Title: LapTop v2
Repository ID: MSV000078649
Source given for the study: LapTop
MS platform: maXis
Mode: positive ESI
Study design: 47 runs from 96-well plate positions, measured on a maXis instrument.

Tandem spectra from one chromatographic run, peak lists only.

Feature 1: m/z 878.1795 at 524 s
876.6365 ... 263; 875.6249 ... 266; 874.6080 ... 216; 874.1230 ... 113
873.5944 ... 160; 845.5892 ... 170; 845.0858 ... 243; 844.5908 ... 546
844.0887 ... 820; 843.5923 ... 1000; 811.6220 ... 116; 809.5895 ... 109
807.4974 ... 111; 769.5790 ... 101; 727.5059 ... 98; 605.9081 ... 203
537.9084 ... 111; 401.9448 ... 141; 362.9242 ... 118; 342.1633 ... 96
335.1883 ... 109; 226.9502 ... 203

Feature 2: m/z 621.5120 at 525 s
619.4497 ... 1000; 619.3812 ... 189; 618.4407 ... 189; 588.9053 ... 155
503.3815 ... 144; 433.3383 ... 364; 411.4016 ... 147; 407.3421 ... 150
395.3632 ... 144; 364.2324 ... 150; 363.2113 ... 243; 362.2644 ... 161
335.1710 ... 150; 211.1328 ... 141; 211.0929 ... 427; 209.0727 ... 311
195.0620 ... 158; 173.0553 ... 155; 163.0591 ... 141; 153.0930 ... 263
142.9352 ... 144; 113.0601 ... 164

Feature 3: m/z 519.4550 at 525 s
501.2628 ... 84; 479.2711 ... 80; 475.9422 ... 66; 457.3644 ... 68
386.3643 ... 79; 363.2150 ... 75; 355.2738 ... 80; 314.2704 ... 91
278.1167 ... 75; 265.1575 ... 66; 264.1637 ... 264; 263.8814 ... 63
263.1620 ... 1000; 222.9911 ... 63; 217.1250 ... 110; 203.1426 ... 73
151.1742 ... 65; 113.0622 ... 84; 107.1019 ... 86; 105.0702 ... 87
104.9194 ... 63; 93.9867 ... 68

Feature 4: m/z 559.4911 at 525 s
493.3870 ... 111; 481.2670 ... 67; 480.4036 ... 62; 351.2188 ... 65
298.8729 ... 72; 290.1054 ... 65; 276.1671 ... 328; 275.1626 ... 1000
263.1551 ... 69; 261.1717 ... 69; 261.1474 ... 166; 219.0534 ... 62
217.0667 ... 63; 200.9576 ... 62; 189.1694 ... 62; 185.1649 ... 75
159.1219 ... 82; 158.1101 ... 69; 91.9848 ... 66; 91.0621 ... 65
84.1161 ... 60; 79.0410 ... 62

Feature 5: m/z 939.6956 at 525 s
937.6263 ... 258; 936.6724 ... 363; 935.6350 ... 281; 845.5793 ... 251
778.5419 ... 288; 764.5638 ... 390; 698.4822 ... 244; 685.3771 ... 332
684.3604 ... 397; 683.3629 ... 1000; 661.3623 ... 275; 659.3575 ... 763
601.4412 ... 356; 523.3064 ... 292; 521.3091 ... 298; 497.2993 ... 414
406.1429 ... 265; 405.1348 ... 716; 391.2211 ... 265; 317.1719 ... 441
265.9688 ... 241; 175.1449 ... 237

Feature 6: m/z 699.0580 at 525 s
697.5461 ... 345; 697.4675 ... 1000; 695.7181 ... 179; 695.5187 ... 132
679.4729 ... 137; 677.1053 ... 137; 633.4754 ... 187; 632.4401 ... 147
586.5671 ... 137; 487.3610 ... 132; 447.2751 ... 192; 445.2578 ... 224
430.9153 ... 276; 417.2298 ... 413; 416.2179 ... 213; 415.2040 ... 145
362.9290 ... 316; 347.2221 ... 187; 311.2974 ... 242; 275.1533 ... 142
226.9531 ... 258; 169.1223 ... 147

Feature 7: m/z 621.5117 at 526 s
619.4569 ... 1000; 618.4915 ... 474; 618.4324 ... 216; 588.1049 ... 199
496.2094 ... 233; 434.3470 ... 326; 433.3380 ... 364; 363.2187 ... 225
362.2420 ... 458; 361.2362 ... 296; 355.8665 ... 225; 352.9204 ... 199
309.1659 ... 314; 307.1517 ... 216; 250.1459 ... 208; 231.0960 ... 208
211.0954 ... 601; 183.9574 ... 220; 139.0582 ... 216; 119.0884 ... 195
109.0597 ... 195; 89.0074 ... 212

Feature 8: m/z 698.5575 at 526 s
696.4533 ... 358; 696.0040 ... 480; 695.5105 ... 613; 694.9533 ... 399
694.5334 ... 491; 682.4623 ... 324; 633.4911 ... 353; 630.4787 ... 422
613.6850 ... 335; 561.3813 ... 330; 513.3739 ... 324; 498.8929 ... 422
443.2769 ... 358; 432.2664 ... 387; 417.2218 ... 752; 362.9226 ... 763
347.2428 ... 364; 289.1411 ... 358; 264.1950 ... 335; 226.9529 ... 1000
219.0682 ... 318; 158.9615 ... 451

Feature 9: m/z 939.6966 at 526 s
936.6673 ... 243; 800.5829 ... 221; 716.2314 ... 221; 684.3656 ... 342
683.3643 ... 795; 659.3564 ... 1000; 643.4197 ... 392; 601.4386 ... 289
587.3673 ... 255; 577.8589 ... 259; 521.3178 ... 494; 497.3044 ... 293
429.2495 ... 270; 405.1376 ... 491; 393.2193 ... 217; 362.9325 ... 308
317.1703 ... 335; 289.1547 ... 259; 265.9698 ... 445; 226.9478 ... 506
158.9651 ... 327; 123.1170 ... 213

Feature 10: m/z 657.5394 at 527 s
655.4984 ... 35; 592.3853 ... 25; 549.4125 ... 24; 403.2424 ... 124
402.2932 ... 24; 402.2317 ... 296; 401.7024 ... 27; 401.2282 ... 1000
399.2359 ... 24; 374.2188 ... 24; 373.2199 ... 28; 361.2268 ... 34
315.1702 ... 24; 313.2069 ... 26; 305.1580 ... 23; 209.0807 ... 23
204.1473 ... 29; 167.1055 ... 32; 166.0591 ... 26; 147.1188 ... 27
141.0917 ... 24; 111.0750 ... 23

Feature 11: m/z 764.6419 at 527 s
762.5945 ... 333; 762.5348 ... 431; 728.5182 ... 305; 698.9716 ... 322
682.2130 ... 327; 661.4574 ... 305; 611.0524 ... 350; 580.5437 ... 299
507.3347 ... 322; 485.2873 ... 1000; 482.3236 ... 293; 443.2961 ... 322
441.2177 ... 293; 429.2659 ... 333; 395.1815 ... 293; 271.1047 ... 305
226.9538 ... 586; 203.0690 ... 327; 200.9606 ... 316; 166.9880 ... 310
147.0802 ... 333; 133.1085 ... 322

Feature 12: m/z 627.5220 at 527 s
625.4572 ... 224; 624.5008 ... 162; 592.9129 ... 180; 371.2518 ... 195
347.2171 ... 177; 346.1997 ... 272; 345.2102 ... 287; 342.1774 ... 165
340.3566 ... 165; 323.0918 ... 158; 319.1905 ... 165; 318.1741 ... 331
317.1687 ... 1000; 315.1843 ... 217; 289.1513 ... 162; 217.1051 ... 158
217.0216 ... 210; 197.9808 ... 162; 195.1026 ... 188; 179.0629 ... 235
166.0872 ... 162; 111.0876 ... 173
